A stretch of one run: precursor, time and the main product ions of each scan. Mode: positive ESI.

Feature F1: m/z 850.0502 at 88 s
167.943	97
175.990	73
233.077	86
238.974	72
249.907	82
277.932	89
288.007	73
309.992	81
320.918	140
369.122	120
524.937	73
563.968	94
635.979	82
675.982	269
695.980	81
808.012	999
809.011	170
850.062	368

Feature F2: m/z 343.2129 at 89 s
163.074	302
164.084	108
183.100	999
183.136	109
184.105	191
185.101	72
211.097	92
249.087	53
282.181	119
283.164	111
297.045	71
319.148	51
326.234	85
332.223	47
341.076	64
341.174	51
341.189	61

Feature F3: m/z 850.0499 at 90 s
166.090	65
175.992	73
182.969	67
232.917	78
249.978	66
309.998	67
320.916	69
328.971	64
359.961	65
368.999	68
559.125	61
563.966	98
583.999	77
655.978	70
675.979	141
808.006	999
809.010	153
850.056	271

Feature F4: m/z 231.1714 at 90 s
86.094	999
132.101	986
155.072	709
172.118	868
184.118	749
197.126	723
198.002	565

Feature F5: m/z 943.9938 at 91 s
277.061	26
284.875	18
303.081	28
381.112	18
468.208	25
487.945	28
497.094	17
523.261	17
524.142	13
542.249	26
565.815	9
623.336	25
643.085	23
665.109	18
693.526	13
837.711	22
837.908	19
943.990	999

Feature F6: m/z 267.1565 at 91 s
95.082	161
133.099	163
166.088	191
183.096	271
205.124	116
231.142	144
245.000	73
249.100	95
249.118	157
249.149	185
249.200	28
251.158	92
265.136	116
267.154	999

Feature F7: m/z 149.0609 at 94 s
90.982	148
122.022	341
149.062	999

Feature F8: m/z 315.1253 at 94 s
141.999	105
149.020	92
149.062	999
150.059	52
178.123	33
181.084	95
210.111	85
211.122	85
212.180	49
217.026	109
236.251	108
251.150	54
260.132	78
279.128	81
285.071	57
297.242	63

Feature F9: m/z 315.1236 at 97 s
129.103	215
149.060	999
161.062	298
195.102	238
255.240	248
261.110	134
279.193	171
281.089	148
313.127	148
315.121	124

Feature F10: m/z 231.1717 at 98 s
93.072	96
94.064	60
133.104	63
156.048	42
160.024	13
163.110	41
168.079	70
179.114	48
186.164	75
196.109	95
202.191	22
206.977	63
215.012	20
231.173	999

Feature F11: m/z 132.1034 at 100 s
113.964	137
132.104	999

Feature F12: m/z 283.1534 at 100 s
81.067	528
111.119	756
135.114	742
137.060	599
157.123	257
181.986	728
223.104	799
225.100	785
225.223	514
236.111	500
241.218	927
243.233	999
249.103	799
265.082	571
265.249	657
272.099	500
280.198	342
281.103	371

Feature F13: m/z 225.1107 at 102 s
128.890	26
139.045	94
165.131	107
166.086	28
182.985	117
189.126	25
207.113	72
215.027	78
219.139	67
223.106	87
225.112	999

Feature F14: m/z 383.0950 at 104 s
109.062	132
176.102	268
183.097	166
209.078	190
221.046	196
223.091	188
262.137	97
283.020	119
293.183	132
314.199	99
323.145	196
325.275	157
328.142	157
331.216	251
343.121	105
361.221	108
381.320	144
383.098	999

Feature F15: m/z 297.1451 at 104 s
149.057	311
154.049	237
166.086	368
168.145	228
169.099	285
183.137	237
195.096	237
237.117	241
252.241	245
257.246	999
275.255	298
279.131	237
279.201	285
281.214	210
285.249	219
295.132	425
295.156	368
295.184	254

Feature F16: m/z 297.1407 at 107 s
89.063	403
97.067	449
109.064	367
137.071	307
155.062	302
166.086	999
168.149	248
173.072	289
183.083	293
185.080	298
213.095	344
237.220	284
239.237	697
241.175	330
255.229	348
257.254	660
295.130	573
295.162	243

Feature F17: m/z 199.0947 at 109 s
91.056	263
110.977	220
130.965	50
153.089	170
158.005	433
176.983	155
182.102	35
183.101	138
199.094	999

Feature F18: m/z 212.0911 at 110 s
84.960	168
105.033	286
149.064	999
151.080	192
154.987	121
167.080	333
169.090	98
169.128	290
175.115	161

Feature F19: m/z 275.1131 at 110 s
100.085	158
147.081	265
162.040	113
185.081	213
188.065	133
190.065	236
197.156	155
216.098	133
216.146	210
219.042	126
229.061	171
230.130	181
235.163	113
257.146	194
257.250	226
259.057	120
266.141	288
275.112	999

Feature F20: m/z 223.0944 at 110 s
99.989	141
128.066	158
159.108	98
159.966	126
181.011	148
213.985	75
223.098	999

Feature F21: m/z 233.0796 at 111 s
139.043	102
151.077	73
172.019	129
186.071	88
203.124	81
209.104	127
227.021	80
233.080	999

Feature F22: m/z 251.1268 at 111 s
105.060	203
121.042	218
163.116	203
173.102	232
193.081	269
199.081	263
219.069	163
231.103	94
232.141	160
232.950	100
235.209	152
251.128	999

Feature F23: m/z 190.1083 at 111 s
101.057	56
125.096	70
125.985	65
135.101	64
144.100	923
145.184	36
145.809	50
156.109	32
161.056	111
167.067	77
167.973	38
172.093	477
172.950	74
173.060	114
175.030	66
190.105	999

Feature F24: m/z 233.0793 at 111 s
156.105	73
185.087	142
190.099	34
191.187	186
199.135	164
233.080	999

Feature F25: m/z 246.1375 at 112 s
95.061	313
105.051	49
115.109	240
124.093	211
127.115	288
132.032	548
166.088	207
192.114	207
195.066	256
206.109	138
211.137	179
228.161	195
229.113	260
231.122	171
246.136	999

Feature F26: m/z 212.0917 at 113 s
95.086	126
106.036	106
149.062	94
151.041	133
167.067	100
177.096	92
185.022	126
187.999	139
195.098	110
212.089	999

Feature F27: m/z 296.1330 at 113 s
103.055	187
120.082	999
136.075	159
153.059	187
165.129	215
166.086	650
167.088	173
174.055	142
182.078	262
186.086	190
220.055	142
227.096	154
232.112	176
250.170	198
257.251	165
277.219	181
278.106	287
296.132	243

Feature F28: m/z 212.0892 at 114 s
93.065	177
107.052	190
113.019	246
123.056	106
149.063	576
149.137	44
177.091	77
182.085	160
194.133	162
195.095	157
195.128	124
200.054	230
212.092	999

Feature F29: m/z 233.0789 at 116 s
168.045	97
173.080	114
212.951	95
217.106	121
233.083	999

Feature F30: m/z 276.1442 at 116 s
106.056	156
116.041	139
117.027	97
156.079	199
162.041	999
175.113	87
188.072	109
203.086	70
216.987	163
222.164	78
229.059	105
230.137	243
231.062	202
231.928	112
235.106	156
240.126	148

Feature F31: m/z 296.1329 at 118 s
120.076	278
137.079	244
166.085	657
171.100	392
181.160	228
185.105	266
187.088	333
219.224	207
232.100	999
233.108	228
237.088	215
237.119	211
257.258	244
268.980	266
275.056	282
277.215	236
279.120	270
279.225	316

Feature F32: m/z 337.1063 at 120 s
154.964	32
155.108	32
156.136	31
167.034	29
180.039	18
180.104	35
184.148	30
201.127	18
214.133	25
217.071	32
281.181	24
293.208	30
300.186	32
317.147	18
319.130	31
335.166	27
335.220	28
337.107	999

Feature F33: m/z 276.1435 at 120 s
116.034	174
151.039	180
160.080	221
160.097	215
162.041	999
165.097	215
178.064	215
183.119	190
184.138	205
190.976	199
202.082	190
205.103	212
230.134	389
231.149	218
232.140	177
241.076	247
257.142	253
276.147	917

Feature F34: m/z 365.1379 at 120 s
87.053	112
99.046	131
132.103	112
157.137	128
159.100	112
162.096	85
167.070	195
189.070	116
190.103	121
199.069	136
222.053	98
232.113	91
280.171	109
292.085	117
331.168	107
348.199	129
363.159	202
365.139	999

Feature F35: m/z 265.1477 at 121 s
120.083	150
122.106	103
130.081	116
139.081	103
147.033	91
161.058	72
165.089	82
174.099	81
176.082	91
189.087	75
201.128	92
202.125	74
211.119	91
223.094	237
235.143	105
236.076	74
247.133	74
265.148	999

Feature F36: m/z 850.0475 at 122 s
185.079	63
229.032	62
247.937	68
266.934	60
299.934	103
319.937	107
416.163	63
431.941	75
440.004	79
451.964	60
501.159	110
523.952	86
563.970	60
655.979	88
675.982	141
808.000	999
809.019	169
850.049	481

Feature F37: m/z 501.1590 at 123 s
136.075	80
137.065	114
154.999	97
163.078	80
208.140	99
209.083	80
216.148	76
237.131	74
243.052	123
248.032	84
267.121	98
293.167	88
294.090	84
307.171	76
311.144	156
318.098	79
383.037	79
501.162	999

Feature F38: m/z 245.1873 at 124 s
86.099	265
96.008	98
110.110	53
124.018	102
132.031	579
151.114	159
167.110	78
185.128	141
187.103	98
190.128	88
199.174	102
200.124	177
211.135	116
215.051	103
226.181	66
227.138	173
243.111	80
245.188	999

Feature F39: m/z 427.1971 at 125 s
135.080	118
140.049	126
145.052	103
159.119	97
161.096	197
170.101	110
171.105	185
191.113	131
193.087	108
211.120	167
219.138	118
227.133	97
229.121	118
241.212	92
242.096	112
265.144	999
326.071	118
425.197	154

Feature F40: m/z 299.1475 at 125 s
95.048	91
95.090	125
133.105	94
173.065	97
177.109	110
177.175	97
195.121	75
197.127	75
209.086	94
214.135	76
238.998	80
241.159	116
247.136	83
257.241	162
281.164	99
283.175	348
297.134	185
299.148	999

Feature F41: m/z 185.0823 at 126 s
97.101	79
97.969	42
113.960	78
115.051	125
125.061	100
150.135	64
153.057	71
154.058	142
170.054	88
185.080	999

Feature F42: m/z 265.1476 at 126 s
105.058	162
124.035	89
135.084	157
155.067	150
161.059	86
161.099	79
173.134	124
205.084	51
207.094	165
217.126	165
221.157	119
233.068	198
237.100	241
244.978	137
248.128	233
263.123	81
265.145	999

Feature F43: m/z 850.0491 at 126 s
157.979	62
163.083	67
228.914	108
243.059	72
256.963	66
281.070	71
319.931	71
349.140	65
359.945	64
407.103	58
501.157	146
583.980	108
655.972	123
675.982	221
808.001	999
809.004	141
809.995	57
850.056	283

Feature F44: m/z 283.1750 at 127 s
111.031	487
113.061	461
133.087	495
139.992	615
161.104	649
167.146	666
175.119	546
177.112	836
184.070	563
209.090	572
225.225	615
239.148	768
243.234	581
249.194	478
259.993	521
263.100	888
264.087	555
281.141	999

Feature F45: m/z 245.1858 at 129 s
85.044	170
86.097	186
93.071	155
99.043	174
107.087	212
109.029	141
114.055	120
121.106	163
127.078	108
153.089	200
193.083	141
199.182	264
209.151	254
217.142	212
219.091	115
223.016	122
229.151	179
245.189	999

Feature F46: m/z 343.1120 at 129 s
99.051	348
116.067	299
138.035	358
163.079	999
177.113	299
181.047	446
184.098	318
189.123	309
200.047	382
214.130	397
223.098	416
239.066	289
283.139	333
299.092	323
312.156	333
313.224	338
327.201	808
341.176	328

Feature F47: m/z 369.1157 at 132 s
125.064	174
163.033	110
174.074	120
182.996	135
185.087	144
197.116	107
203.121	118
223.097	118
229.049	131
251.137	185
253.066	101
287.193	99
305.174	107
313.199	122
317.136	112
354.164	103
367.192	112
369.120	999

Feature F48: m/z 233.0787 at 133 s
129.104	67
133.098	96
159.050	99
181.119	67
191.106	101
193.090	92
217.097	71
217.146	89
224.173	32
233.079	999

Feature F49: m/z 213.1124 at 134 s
107.051	297
111.082	171
135.074	112
151.114	124
155.116	124
163.077	597
167.016	168
167.069	999
170.155	144
185.023	107
194.081	105
195.099	278
196.107	278

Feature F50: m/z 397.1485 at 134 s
110.062	76
159.081	92
167.073	100
205.089	71
209.077	86
209.116	71
213.119	114
215.140	77
235.093	94
247.143	69
318.987	71
345.125	69
352.196	107
377.145	136
379.188	93
395.146	85
395.224	89
397.145	999

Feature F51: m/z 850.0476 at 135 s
185.085	67
244.933	43
257.139	48
258.965	44
288.002	45
301.931	42
319.939	48
373.207	42
411.935	51
431.951	50
501.159	341
502.167	75
523.967	45
655.969	50
675.980	90
808.001	999
808.996	53
850.051	340

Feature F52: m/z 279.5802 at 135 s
121.050	304
158.992	262
170.996	376
177.002	276
180.075	414
182.059	352
185.081	495
186.031	328
196.964	376
204.086	266
219.075	271
244.040	281
247.098	323
259.078	395
261.145	390
263.016	328
263.098	999
263.161	314

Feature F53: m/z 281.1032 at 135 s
111.122	223
153.063	228
170.065	231
181.049	184
181.085	270
185.084	651
194.064	187
197.080	202
201.008	171
203.035	213
204.069	187
234.066	192
261.128	189
263.088	249
269.074	215
277.089	182
279.123	405
281.100	999

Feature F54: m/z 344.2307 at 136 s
133.086	472
163.073	179
177.110	101
179.103	156
181.045	194
185.082	602
187.107	114
199.066	213
201.167	152
215.100	223
221.140	144
229.120	109
246.142	283
275.112	162
301.116	130
326.231	141
327.202	999
328.204	436

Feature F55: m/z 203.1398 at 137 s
87.053	195
95.047	146
139.052	162
153.000	160
158.125	136
168.117	195
184.079	66
185.159	132
187.094	301
190.066	141
196.025	73
203.138	999

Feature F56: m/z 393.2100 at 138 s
149.023	71
170.056	91
181.052	67
189.124	67
191.036	93
195.111	77
204.122	62
211.135	78
213.157	78
227.080	93
227.132	67
228.100	69
245.099	105
261.068	72
296.075	72
336.087	62
359.171	88
393.212	999

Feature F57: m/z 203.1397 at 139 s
85.044	143
114.129	106
116.073	133
151.075	76
176.107	127
184.143	51
185.128	139
187.073	76
187.096	239
203.138	999

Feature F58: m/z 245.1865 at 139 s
86.098	171
99.049	149
105.057	31
107.046	119
147.080	104
151.108	116
153.091	104
171.083	99
199.173	59
201.051	104
204.108	121
205.089	67
209.116	74
211.129	161
228.131	83
229.137	125
229.157	104
245.190	999

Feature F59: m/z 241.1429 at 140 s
97.065	81
123.084	68
137.096	44
155.112	51
156.085	60
168.087	78
171.137	46
191.016	58
196.089	83
197.135	65
201.184	74
205.044	65
205.207	67
209.040	54
223.120	50
232.111	118
234.066	60
241.140	999

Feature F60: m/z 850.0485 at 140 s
259.089	50
271.934	48
279.969	57
313.102	51
319.930	65
320.920	75
335.949	75
357.965	81
403.962	57
451.946	64
451.986	57
460.981	54
518.225	54
675.992	279
787.980	56
807.997	999
809.005	193
850.049	457

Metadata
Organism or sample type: Homo sapiens
Acquired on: maXis
Preparation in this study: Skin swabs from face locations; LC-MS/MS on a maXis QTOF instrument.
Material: facial skin swab
Treatment: Colgate facial cleanser
Time: day 1, 0 hours after first use
Dataset: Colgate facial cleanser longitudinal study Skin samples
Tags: Facial cleanser, skin, temporal
